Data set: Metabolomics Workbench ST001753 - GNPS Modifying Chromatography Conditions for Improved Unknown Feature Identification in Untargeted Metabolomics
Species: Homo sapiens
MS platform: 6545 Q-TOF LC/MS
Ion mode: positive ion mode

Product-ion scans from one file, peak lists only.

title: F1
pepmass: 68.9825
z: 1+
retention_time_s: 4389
peaks:
- [42.034, 1000]
- [41.023, 545]
- [41.003, 206]

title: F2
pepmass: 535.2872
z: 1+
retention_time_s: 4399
peaks:
- [359.255, 1000]
- [535.284, 241]
- [360.259, 112]

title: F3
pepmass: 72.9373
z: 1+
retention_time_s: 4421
peaks:
- [55.935, 1000]
- [72.937, 895]
- [45.033, 122]
- [42.034, 75]
- [46.066, 47]

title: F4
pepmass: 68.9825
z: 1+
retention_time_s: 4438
peaks:
- [42.034, 1000]
- [52.942, 403]
- [41.038, 153]
- [42.058, 40]

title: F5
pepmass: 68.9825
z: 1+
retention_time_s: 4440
peaks:
- [41.039, 1000]
- [42.033, 937]
- [42.287, 135]

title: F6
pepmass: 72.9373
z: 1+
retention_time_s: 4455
peaks:
- [72.937, 1000]
- [55.935, 679]
- [45.035, 150]

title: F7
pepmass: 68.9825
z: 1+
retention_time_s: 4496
peaks:
- [41.039, 1000]
- [54.032, 813]
- [42.033, 571]
- [68.981, 569]
- [52.941, 186]
- [54.193, 58]
- [52.048, 50]

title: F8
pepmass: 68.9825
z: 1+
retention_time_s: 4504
peaks:
- [41.039, 1000]
- [42.033, 629]

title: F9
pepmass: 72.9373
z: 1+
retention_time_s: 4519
peaks:
- [72.937, 1000]
- [55.935, 701]
- [45.034, 103]
- [44.050, 44]
- [44.997, 41]
- [56.050, 38]
- [43.017, 38]

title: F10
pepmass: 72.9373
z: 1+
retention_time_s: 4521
peaks:
- [72.937, 1000]
- [55.935, 714]
- [43.018, 118]
- [45.034, 93]
- [41.039, 52]
- [57.058, 42]
- [42.034, 36]

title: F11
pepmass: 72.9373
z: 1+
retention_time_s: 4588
peaks:
- [72.937, 1000]
- [55.935, 739]
- [44.050, 106]
- [45.033, 61]
- [41.039, 46]
- [43.019, 42]

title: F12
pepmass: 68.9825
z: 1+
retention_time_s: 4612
peaks:
- [41.039, 1000]
- [42.034, 976]
- [41.989, 904]
- [68.983, 77]

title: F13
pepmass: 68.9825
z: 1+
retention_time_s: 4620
peaks:
- [42.034, 1000]
- [41.038, 555]

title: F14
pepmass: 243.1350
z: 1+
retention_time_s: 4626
peaks:
- [243.137, 1000]
- [109.960, 255]
- [123.081, 217]
- [53.939, 214]
- [184.890, 138]
- [141.035, 126]
- [123.054, 94]
- [170.918, 83]
- [155.005, 79]
- [169.042, 77]

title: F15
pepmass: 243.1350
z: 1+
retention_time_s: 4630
peaks:
- [43.056, 1000]
- [243.135, 845]
- [108.962, 765]
- [111.911, 667]
- [166.871, 583]
- [88.978, 512]
- [81.951, 493]
- [123.117, 393]
- [137.868, 383]
- [136.882, 359]

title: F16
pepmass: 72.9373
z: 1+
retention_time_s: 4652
peaks:
- [72.937, 1000]
- [55.935, 737]
- [45.034, 124]

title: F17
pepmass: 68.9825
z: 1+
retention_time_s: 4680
peaks:
- [41.038, 1000]
- [53.939, 453]
- [52.940, 214]
- [42.146, 170]

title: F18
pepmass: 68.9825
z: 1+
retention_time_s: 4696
peaks:
- [65.963, 1000]
- [42.033, 746]

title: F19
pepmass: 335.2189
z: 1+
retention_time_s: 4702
peaks:
- [335.217, 1000]
- [224.129, 113]
- [302.851, 112]
- [236.163, 75]
- [207.980, 71]
- [299.100, 67]
- [205.020, 59]
- [98.963, 57]
- [256.870, 51]
- [237.156, 50]

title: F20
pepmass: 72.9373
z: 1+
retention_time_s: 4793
peaks:
- [72.937, 1000]
- [55.935, 856]
- [45.034, 107]
- [57.058, 71]
- [44.997, 54]
- [56.935, 35]

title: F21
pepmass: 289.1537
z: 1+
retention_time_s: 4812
peaks:
- [90.978, 1000]
- [246.186, 807]
- [57.069, 628]
- [190.124, 599]
- [128.872, 501]
- [247.195, 376]
- [216.134, 360]
- [203.142, 320]
- [195.874, 230]
- [74.060, 229]

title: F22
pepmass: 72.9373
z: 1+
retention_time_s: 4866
peaks:
- [72.938, 1000]
- [55.935, 640]
- [45.034, 130]

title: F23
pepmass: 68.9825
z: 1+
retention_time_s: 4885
peaks:
- [42.033, 1000]

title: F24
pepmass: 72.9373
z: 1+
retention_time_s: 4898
peaks:
- [72.937, 1000]
- [55.935, 732]
- [44.050, 117]
- [45.033, 81]
- [43.018, 46]
- [45.054, 45]
- [44.993, 36]

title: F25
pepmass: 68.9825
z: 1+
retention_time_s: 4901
peaks:
- [42.035, 1000]
- [41.252, 68]

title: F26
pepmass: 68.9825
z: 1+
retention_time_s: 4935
peaks:
- [41.039, 1000]
- [42.034, 501]
- [41.115, 90]

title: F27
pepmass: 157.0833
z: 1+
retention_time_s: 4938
peaks:
- [96.937, 1000]
- [52.948, 714]
- [56.965, 549]
- [50.953, 521]
- [83.929, 449]
- [142.076, 441]
- [51.940, 319]
- [55.055, 316]
- [124.968, 268]
- [128.953, 182]

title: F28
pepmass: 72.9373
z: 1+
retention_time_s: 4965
peaks:
- [55.935, 1000]
- [72.937, 986]
- [45.034, 122]
- [43.018, 121]
- [41.039, 83]
- [44.997, 54]

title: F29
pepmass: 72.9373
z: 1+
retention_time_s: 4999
peaks:
- [72.937, 1000]
- [55.935, 772]
- [41.039, 137]
- [44.050, 124]
- [45.034, 52]
- [44.013, 36]

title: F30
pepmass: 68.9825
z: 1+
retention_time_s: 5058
peaks:
- [42.035, 1000]
- [41.020, 208]
- [41.038, 113]

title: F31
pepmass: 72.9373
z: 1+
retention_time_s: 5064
peaks:
- [72.937, 1000]
- [55.935, 931]
- [45.034, 206]
- [44.050, 67]
- [41.039, 55]
- [43.055, 46]

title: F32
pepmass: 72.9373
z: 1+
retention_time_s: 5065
peaks:
- [55.935, 1000]
- [72.938, 833]
- [45.034, 129]
- [43.017, 66]

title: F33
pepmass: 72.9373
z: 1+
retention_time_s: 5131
peaks:
- [72.937, 1000]
- [55.934, 854]
- [44.050, 305]
- [45.034, 143]
- [44.998, 50]
- [42.034, 46]
- [57.058, 45]
- [41.039, 42]
- [58.041, 36]
- [70.065, 36]

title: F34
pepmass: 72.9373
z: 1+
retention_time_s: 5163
peaks:
- [72.937, 1000]
- [55.935, 706]
- [45.034, 229]
- [41.039, 74]
- [45.054, 42]
- [56.058, 32]

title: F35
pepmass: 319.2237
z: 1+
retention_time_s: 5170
peaks:
- [319.222, 1000]
- [164.873, 851]
- [212.841, 666]
- [246.803, 579]
- [212.912, 575]
- [287.165, 554]
- [137.077, 539]
- [199.110, 499]
- [275.135, 487]
- [131.957, 395]

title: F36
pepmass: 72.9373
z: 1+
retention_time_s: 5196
peaks:
- [72.937, 1000]
- [55.935, 615]
- [45.034, 106]
- [43.020, 62]
- [45.052, 27]

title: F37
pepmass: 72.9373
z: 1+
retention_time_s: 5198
peaks:
- [72.937, 1000]
- [55.935, 807]
- [45.033, 170]
- [44.997, 68]
- [44.050, 62]
- [43.019, 51]

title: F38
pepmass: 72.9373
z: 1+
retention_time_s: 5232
peaks:
- [72.937, 1000]
- [55.935, 821]
- [45.034, 133]
- [43.041, 69]
- [44.050, 50]
- [44.997, 41]

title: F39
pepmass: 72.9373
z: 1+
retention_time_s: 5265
peaks:
- [72.937, 1000]
- [55.935, 562]
- [45.034, 120]
- [43.018, 46]
- [44.049, 41]
- [46.066, 28]

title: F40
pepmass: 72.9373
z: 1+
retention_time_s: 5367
peaks:
- [72.937, 1000]
- [55.934, 567]
- [45.034, 218]
- [43.018, 81]
- [41.012, 36]
- [58.060, 23]

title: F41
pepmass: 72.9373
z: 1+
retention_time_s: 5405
peaks:
- [72.937, 1000]
- [55.935, 995]
- [44.049, 123]
- [43.019, 81]
- [41.039, 62]

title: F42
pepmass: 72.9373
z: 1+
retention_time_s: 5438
peaks:
- [55.935, 1000]
- [72.937, 868]
- [45.033, 212]
- [43.054, 84]
- [41.039, 81]
- [45.053, 65]
- [41.025, 51]
- [41.014, 50]
- [44.997, 47]

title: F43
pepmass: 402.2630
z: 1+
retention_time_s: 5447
peaks:
- [402.262, 1000]
- [356.257, 452]
- [158.094, 108]
- [287.185, 105]
- [159.102, 71]
- [357.256, 61]
- [300.195, 53]
- [288.190, 42]
- [266.996, 34]
- [355.068, 29]

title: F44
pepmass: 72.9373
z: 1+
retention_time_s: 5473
peaks:
- [72.937, 1000]
- [55.935, 657]
- [44.050, 292]
- [42.034, 160]
- [45.034, 123]
- [41.040, 59]
- [70.066, 58]
- [44.992, 47]
- [44.014, 41]
- [56.049, 36]

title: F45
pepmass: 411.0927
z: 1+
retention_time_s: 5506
peaks:
- [411.093, 1000]
- [351.955, 111]
- [239.201, 97]
- [352.932, 87]
- [300.116, 82]
- [348.171, 78]
- [353.307, 64]
- [84.009, 60]
- [321.854, 53]
- [295.167, 50]

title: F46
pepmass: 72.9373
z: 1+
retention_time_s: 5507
peaks:
- [72.938, 1000]
- [55.934, 854]
- [45.034, 289]
- [44.051, 191]
- [41.039, 106]
- [58.023, 101]
- [43.018, 94]

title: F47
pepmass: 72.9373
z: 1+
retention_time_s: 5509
peaks:
- [72.937, 1000]
- [55.935, 586]
- [45.034, 220]
- [53.039, 32]
- [56.935, 31]
- [43.038, 26]
- [43.018, 25]

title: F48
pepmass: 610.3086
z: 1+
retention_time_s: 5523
peaks:
- [542.319, 1000]
- [104.107, 416]
- [483.246, 268]
- [543.325, 191]
- [461.200, 67]

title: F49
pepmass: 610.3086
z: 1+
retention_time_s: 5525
peaks:
- [542.321, 1000]
- [104.107, 478]
- [483.247, 179]
- [543.324, 165]
- [461.203, 70]

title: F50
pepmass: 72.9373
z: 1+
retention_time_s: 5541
peaks:
- [72.937, 1000]
- [55.935, 726]
- [45.034, 147]
- [44.050, 125]
- [42.999, 39]

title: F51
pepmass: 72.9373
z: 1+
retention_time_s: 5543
peaks:
- [72.938, 1000]
- [55.934, 688]
- [41.027, 116]
- [45.034, 114]
- [44.997, 40]
- [43.017, 38]
- [44.050, 32]

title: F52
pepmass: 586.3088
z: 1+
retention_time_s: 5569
peaks:
- [518.318, 1000]
- [459.244, 301]
- [519.324, 219]
- [146.980, 70]
- [460.252, 49]

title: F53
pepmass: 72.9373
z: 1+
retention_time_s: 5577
peaks:
- [72.937, 1000]
- [55.934, 407]
- [45.034, 233]
- [45.049, 93]
- [44.049, 90]
- [41.039, 60]
- [43.000, 57]
- [58.042, 55]
- [44.996, 42]
- [44.885, 21]

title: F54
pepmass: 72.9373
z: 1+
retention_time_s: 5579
peaks:
- [55.934, 1000]
- [72.937, 917]
- [45.034, 206]
- [41.039, 76]

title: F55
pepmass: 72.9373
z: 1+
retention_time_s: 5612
peaks:
- [72.937, 1000]
- [55.935, 812]
- [45.034, 161]
- [41.039, 139]
- [43.001, 110]
- [41.013, 101]
- [44.050, 97]

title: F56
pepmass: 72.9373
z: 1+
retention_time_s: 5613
peaks:
- [72.937, 1000]
- [55.935, 941]
- [44.050, 269]
- [42.033, 162]
- [45.033, 86]
- [57.058, 58]
- [45.046, 58]
- [45.014, 46]

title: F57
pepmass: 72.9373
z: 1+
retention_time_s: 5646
peaks:
- [72.937, 1000]
- [55.935, 669]
- [41.039, 223]
- [44.050, 174]
- [57.034, 54]
- [45.034, 46]
- [56.090, 30]

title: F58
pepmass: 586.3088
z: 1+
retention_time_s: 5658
peaks:
- [518.320, 1000]
- [104.107, 473]
- [459.247, 256]
- [519.325, 131]
- [437.202, 52]

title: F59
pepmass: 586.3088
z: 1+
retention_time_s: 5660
peaks:
- [518.319, 1000]
- [104.107, 503]
- [459.246, 240]
- [519.324, 199]
- [437.203, 50]

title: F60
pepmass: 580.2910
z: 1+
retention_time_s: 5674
peaks:
- [104.107, 1000]
- [580.289, 502]
- [478.261, 93]
- [534.283, 86]
- [86.095, 68]
- [437.204, 62]
- [549.250, 59]
- [310.153, 53]
- [522.203, 53]
- [60.081, 46]

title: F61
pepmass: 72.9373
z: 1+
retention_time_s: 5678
peaks:
- [55.935, 1000]
- [72.937, 774]
- [45.035, 199]
- [44.049, 185]
- [45.016, 79]
- [58.025, 75]
- [57.057, 70]
- [58.059, 49]
- [70.064, 46]

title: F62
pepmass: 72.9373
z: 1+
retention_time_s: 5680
peaks:
- [72.937, 1000]
- [55.935, 740]
- [45.034, 204]
- [41.039, 142]
- [42.035, 97]
- [45.052, 65]
- [56.933, 44]
- [43.017, 31]

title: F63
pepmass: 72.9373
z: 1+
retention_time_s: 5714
peaks:
- [72.937, 1000]
- [55.934, 685]
- [44.049, 123]
- [45.034, 64]

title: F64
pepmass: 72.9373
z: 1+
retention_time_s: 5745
peaks:
- [72.937, 1000]
- [55.934, 494]
- [45.034, 140]
- [44.048, 80]
- [44.997, 51]
- [43.020, 37]
- [42.999, 22]

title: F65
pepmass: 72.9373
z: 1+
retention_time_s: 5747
peaks:
- [72.937, 1000]
- [55.935, 760]
- [45.035, 146]
- [44.050, 110]
- [45.016, 33]

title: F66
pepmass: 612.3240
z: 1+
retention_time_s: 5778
peaks:
- [544.336, 1000]
- [104.107, 296]
- [545.340, 168]
- [485.264, 152]
- [463.220, 50]

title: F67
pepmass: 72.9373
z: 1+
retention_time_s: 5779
peaks:
- [55.935, 1000]
- [72.937, 696]
- [45.034, 330]
- [44.050, 135]
- [55.969, 57]

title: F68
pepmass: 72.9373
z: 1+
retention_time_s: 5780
peaks:
- [55.935, 1000]
- [72.937, 547]
- [45.034, 239]
- [44.051, 185]
- [44.013, 128]
- [45.045, 86]

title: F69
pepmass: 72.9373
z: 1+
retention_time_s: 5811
peaks:
- [72.937, 1000]
- [55.935, 582]
- [43.018, 150]
- [45.033, 143]
- [43.034, 42]
- [44.011, 30]
- [57.056, 25]

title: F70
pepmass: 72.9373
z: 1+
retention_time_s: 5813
peaks:
- [72.937, 1000]
- [55.935, 776]
- [45.034, 255]
- [44.050, 152]
- [56.049, 60]

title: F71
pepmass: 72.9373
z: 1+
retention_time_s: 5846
peaks:
- [72.937, 1000]
- [55.935, 938]
- [45.034, 176]
- [43.032, 107]
- [44.999, 105]
- [44.013, 76]
- [43.055, 50]

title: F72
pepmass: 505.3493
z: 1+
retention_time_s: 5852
peaks:
- [283.186, 1000]
- [505.349, 544]
- [245.148, 314]
- [225.105, 150]
- [284.192, 114]
- [246.152, 93]
- [339.242, 72]
- [247.170, 64]
- [135.079, 46]
- [474.272, 42]

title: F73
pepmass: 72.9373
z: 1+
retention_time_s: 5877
peaks:
- [72.937, 1000]
- [55.934, 740]
- [45.034, 245]
- [45.053, 85]
- [45.016, 69]
- [41.038, 63]
- [44.049, 55]
- [44.993, 54]

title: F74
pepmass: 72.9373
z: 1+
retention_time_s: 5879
peaks:
- [72.937, 1000]
- [55.935, 643]
- [45.034, 283]
- [44.051, 107]
- [42.033, 48]
- [43.054, 40]
- [56.932, 36]
- [56.391, 27]

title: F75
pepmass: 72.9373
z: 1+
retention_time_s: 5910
peaks:
- [72.937, 1000]
- [55.934, 878]
- [45.034, 219]
- [44.997, 165]
- [42.999, 107]

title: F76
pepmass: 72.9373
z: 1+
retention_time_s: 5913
peaks:
- [55.934, 1000]
- [72.937, 663]
- [44.050, 152]
- [41.038, 141]
- [42.034, 134]
- [45.034, 79]
- [57.119, 61]
- [56.048, 55]
- [43.017, 41]

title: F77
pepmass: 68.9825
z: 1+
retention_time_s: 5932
peaks:
- [42.034, 1000]
- [41.039, 366]

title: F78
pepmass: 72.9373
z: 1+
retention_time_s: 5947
peaks:
- [55.935, 1000]
- [72.937, 682]
- [45.034, 293]
- [44.050, 254]
- [41.038, 88]
- [41.027, 74]
- [43.018, 61]
- [55.971, 54]
- [44.995, 45]

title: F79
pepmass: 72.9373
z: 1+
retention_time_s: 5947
peaks:
- [55.935, 1000]
- [72.937, 811]
- [44.049, 122]
- [43.018, 121]
- [45.034, 108]
- [56.048, 95]
- [45.053, 59]
- [57.058, 41]

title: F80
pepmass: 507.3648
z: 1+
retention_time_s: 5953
peaks:
- [507.363, 1000]
- [339.250, 622]
- [227.124, 76]
- [439.141, 35]
- [81.069, 29]
- [489.325, 28]
- [274.081, 28]

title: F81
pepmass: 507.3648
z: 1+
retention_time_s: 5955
peaks:
- [507.365, 1000]
- [339.250, 543]
- [340.256, 103]
- [133.065, 56]
- [454.340, 51]
- [372.755, 40]
- [181.125, 37]
- [227.126, 35]
- [315.219, 34]
- [133.086, 31]

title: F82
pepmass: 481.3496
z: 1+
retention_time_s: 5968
peaks:
- [481.349, 1000]
- [339.247, 147]
- [341.305, 62]
- [340.254, 45]
- [412.851, 23]
- [351.153, 20]
- [446.333, 19]
- [199.073, 15]
- [463.309, 15]
- [293.239, 15]

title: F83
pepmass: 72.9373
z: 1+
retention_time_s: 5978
peaks:
- [72.937, 1000]
- [55.935, 804]
- [44.050, 559]
- [45.034, 408]
- [57.059, 315]
- [42.034, 148]
- [41.040, 140]
- [43.018, 110]
- [42.999, 85]
- [55.956, 80]

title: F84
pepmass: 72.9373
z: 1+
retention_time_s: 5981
peaks:
- [72.937, 1000]
- [55.935, 538]
- [44.050, 153]
- [45.034, 146]
- [44.997, 94]
- [41.038, 61]
- [43.018, 59]
- [43.036, 29]

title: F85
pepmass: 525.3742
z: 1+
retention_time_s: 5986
peaks:
- [184.072, 1000]
- [185.076, 256]
- [344.791, 48]

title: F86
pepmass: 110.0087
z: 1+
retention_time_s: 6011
peaks:
- [68.983, 1000]
- [60.974, 133]
- [56.050, 127]
- [81.958, 85]

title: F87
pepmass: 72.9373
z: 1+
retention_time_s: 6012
peaks:
- [55.934, 1000]
- [72.937, 764]
- [45.034, 389]
- [44.049, 154]
- [43.018, 89]
- [45.050, 83]
- [56.050, 65]
- [58.061, 49]

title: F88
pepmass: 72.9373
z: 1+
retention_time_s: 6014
peaks:
- [72.936, 1000]
- [55.935, 893]
- [44.050, 824]
- [45.034, 266]
- [58.041, 162]
- [45.052, 150]
- [41.038, 103]
- [43.017, 59]
- [43.054, 54]
- [56.056, 51]

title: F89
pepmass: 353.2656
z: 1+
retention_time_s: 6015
peaks:
- [353.265, 1000]
- [147.081, 183]
- [57.069, 177]
- [165.039, 126]
- [72.082, 125]
- [271.091, 121]
- [69.072, 100]
- [179.034, 92]
- [219.886, 84]
- [307.193, 82]

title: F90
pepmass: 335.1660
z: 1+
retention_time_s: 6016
peaks:
- [335.165, 1000]
- [333.150, 618]
- [237.055, 122]
- [331.133, 106]
- [225.055, 53]
- [168.993, 49]
- [238.065, 48]
- [303.217, 45]
- [134.988, 33]
- [251.068, 29]

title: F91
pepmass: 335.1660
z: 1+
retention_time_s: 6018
peaks:
- [335.165, 1000]
- [333.149, 584]
- [331.135, 143]
- [237.055, 70]
- [264.081, 57]
- [281.098, 41]
- [283.113, 40]
- [303.214, 40]
- [225.055, 39]
- [223.040, 31]

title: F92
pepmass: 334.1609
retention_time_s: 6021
peaks:
- [277.087, 1000]
- [237.055, 713]
- [155.986, 587]
- [168.994, 474]
- [330.126, 435]
- [289.086, 430]
- [224.051, 430]
- [275.072, 405]
- [332.144, 335]
- [197.025, 334]

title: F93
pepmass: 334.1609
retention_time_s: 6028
peaks:
- [265.088, 1000]
- [164.029, 956]
- [223.040, 905]
- [85.101, 822]
- [222.037, 749]
- [224.045, 669]
- [190.044, 660]
- [331.132, 640]
- [180.022, 635]
- [95.083, 595]

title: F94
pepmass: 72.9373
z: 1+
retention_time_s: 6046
peaks:
- [72.937, 1000]
- [55.935, 549]
- [45.034, 188]
- [45.016, 99]
- [43.018, 96]
- [44.050, 81]
- [46.065, 66]
- [44.996, 25]
- [42.033, 25]

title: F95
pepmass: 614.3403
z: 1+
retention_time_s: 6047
peaks:
- [546.351, 1000]
- [104.106, 281]
- [487.276, 177]
- [547.353, 155]
- [465.231, 45]

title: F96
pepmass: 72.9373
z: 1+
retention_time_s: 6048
peaks:
- [55.934, 1000]
- [72.937, 912]
- [45.034, 738]
- [44.051, 415]
- [56.965, 246]
- [57.057, 222]
- [55.054, 200]
- [41.039, 161]
- [42.999, 101]
- [42.034, 83]

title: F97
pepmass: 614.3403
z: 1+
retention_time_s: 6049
peaks:
- [546.351, 1000]
- [104.107, 349]
- [487.278, 165]
- [547.354, 145]

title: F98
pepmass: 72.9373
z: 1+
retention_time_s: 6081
peaks:
- [72.937, 1000]
- [55.935, 383]
- [43.019, 137]
- [44.997, 86]
- [45.034, 67]
- [45.053, 41]
- [41.554, 19]
- [56.254, 16]

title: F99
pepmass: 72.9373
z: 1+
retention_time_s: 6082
peaks:
- [72.937, 1000]
- [55.934, 583]
- [44.050, 237]
- [45.033, 209]
- [43.055, 73]
- [45.052, 64]
- [58.022, 48]
- [43.018, 27]

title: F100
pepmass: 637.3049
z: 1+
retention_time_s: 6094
peaks:
- [637.303, 1000]
- [581.241, 611]
- [525.178, 95]
- [582.244, 79]
- [393.087, 47]
- [115.958, 29]

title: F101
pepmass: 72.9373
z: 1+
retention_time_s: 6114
peaks:
- [72.937, 1000]
- [55.935, 853]
- [45.034, 283]
- [55.055, 160]
- [44.997, 136]
- [45.052, 114]
- [44.049, 64]
- [56.051, 62]
- [41.094, 49]

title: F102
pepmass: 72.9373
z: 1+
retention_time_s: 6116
peaks:
- [72.938, 1000]
- [55.935, 775]
- [45.034, 214]

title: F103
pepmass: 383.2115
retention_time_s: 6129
peaks:
- [170.003, 1000]
- [184.016, 985]
- [155.987, 934]
- [212.048, 864]
- [198.033, 757]
- [240.078, 696]
- [141.970, 646]
- [226.064, 419]
- [253.088, 367]
- [268.111, 241]

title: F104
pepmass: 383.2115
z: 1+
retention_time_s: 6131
peaks:
- [170.002, 1000]
- [155.985, 716]
- [198.034, 691]
- [212.049, 607]
- [226.063, 573]
- [141.971, 513]
- [240.080, 508]
- [184.018, 501]
- [254.097, 280]
- [253.090, 248]

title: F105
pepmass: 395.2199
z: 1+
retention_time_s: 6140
peaks:
- [313.166, 1000]
- [173.009, 190]
- [158.995, 173]
- [156.979, 149]
- [170.993, 146]
- [185.009, 128]
- [314.169, 100]
- [199.026, 85]
- [187.024, 85]
- [181.052, 78]

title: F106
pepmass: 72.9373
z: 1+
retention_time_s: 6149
peaks:
- [72.937, 1000]
- [55.935, 833]
- [45.053, 152]
- [44.049, 131]
- [45.033, 130]
- [44.997, 86]
- [53.039, 56]
- [54.946, 51]
- [41.038, 36]

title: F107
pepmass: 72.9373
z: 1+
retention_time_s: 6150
peaks:
- [72.937, 1000]
- [55.934, 523]
- [44.049, 180]
- [42.034, 96]
- [45.053, 91]
- [45.033, 86]
- [56.049, 40]
- [43.035, 25]

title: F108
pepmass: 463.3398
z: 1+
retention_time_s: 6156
peaks:
- [183.098, 1000]
- [463.342, 218]
- [303.226, 154]
- [341.015, 148]
- [93.069, 136]
- [184.103, 86]
- [239.165, 80]
- [76.997, 65]
- [323.814, 61]
- [245.154, 61]

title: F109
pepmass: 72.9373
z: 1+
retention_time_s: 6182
peaks:
- [72.937, 1000]
- [55.935, 767]
- [45.033, 175]
- [41.027, 97]
- [44.049, 80]
- [41.041, 54]
- [56.187, 41]

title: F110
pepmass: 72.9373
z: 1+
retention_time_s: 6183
peaks:
- [55.935, 1000]
- [72.937, 900]
- [45.034, 472]
- [44.050, 241]
- [57.053, 97]
- [41.039, 94]
- [70.064, 81]
- [58.041, 78]
- [56.050, 78]
- [41.014, 63]

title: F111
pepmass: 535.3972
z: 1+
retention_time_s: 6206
peaks:
- [339.250, 1000]
- [535.394, 534]
- [340.249, 73]
- [517.388, 63]
- [221.082, 55]
- [46.065, 45]
- [177.161, 43]

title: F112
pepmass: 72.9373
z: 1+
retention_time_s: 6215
peaks:
- [72.937, 1000]
- [55.934, 337]
- [45.034, 233]
- [44.049, 167]
- [45.015, 45]
- [46.066, 30]
- [45.055, 18]

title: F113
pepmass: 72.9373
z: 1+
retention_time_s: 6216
peaks:
- [72.937, 1000]
- [55.935, 461]
- [45.034, 353]
- [42.034, 231]
- [44.050, 104]
- [56.049, 104]
- [43.018, 72]
- [57.052, 69]
- [70.064, 37]
- [41.038, 23]

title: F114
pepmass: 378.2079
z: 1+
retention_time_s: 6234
peaks:
- [337.181, 1000]
- [335.167, 282]
- [338.182, 135]
- [333.147, 61]
- [122.986, 59]
- [192.021, 55]
- [137.131, 50]
- [261.093, 50]
- [89.061, 45]

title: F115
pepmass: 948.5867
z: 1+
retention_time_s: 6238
peaks:
- [948.587, 1000]
- [601.321, 437]
- [313.235, 427]
- [513.337, 394]
- [401.217, 323]
- [273.168, 281]
- [913.543, 251]
- [713.445, 251]
- [473.272, 205]
- [201.109, 146]

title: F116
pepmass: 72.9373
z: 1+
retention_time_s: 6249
peaks:
- [55.935, 1000]
- [72.937, 953]
- [44.050, 612]
- [45.034, 213]
- [44.999, 210]
- [44.013, 202]
- [42.034, 176]
- [70.066, 66]

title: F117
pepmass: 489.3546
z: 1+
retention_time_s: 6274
peaks:
- [489.353, 1000]
- [239.160, 557]
- [211.128, 258]
- [192.107, 245]
- [407.328, 206]
- [340.892, 198]
- [265.162, 182]
- [163.108, 178]
- [209.115, 155]
- [301.208, 128]

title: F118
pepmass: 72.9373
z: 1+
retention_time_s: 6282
peaks:
- [55.935, 1000]
- [72.937, 936]
- [45.034, 413]
- [56.935, 151]
- [44.050, 132]
- [55.054, 41]
- [43.018, 40]
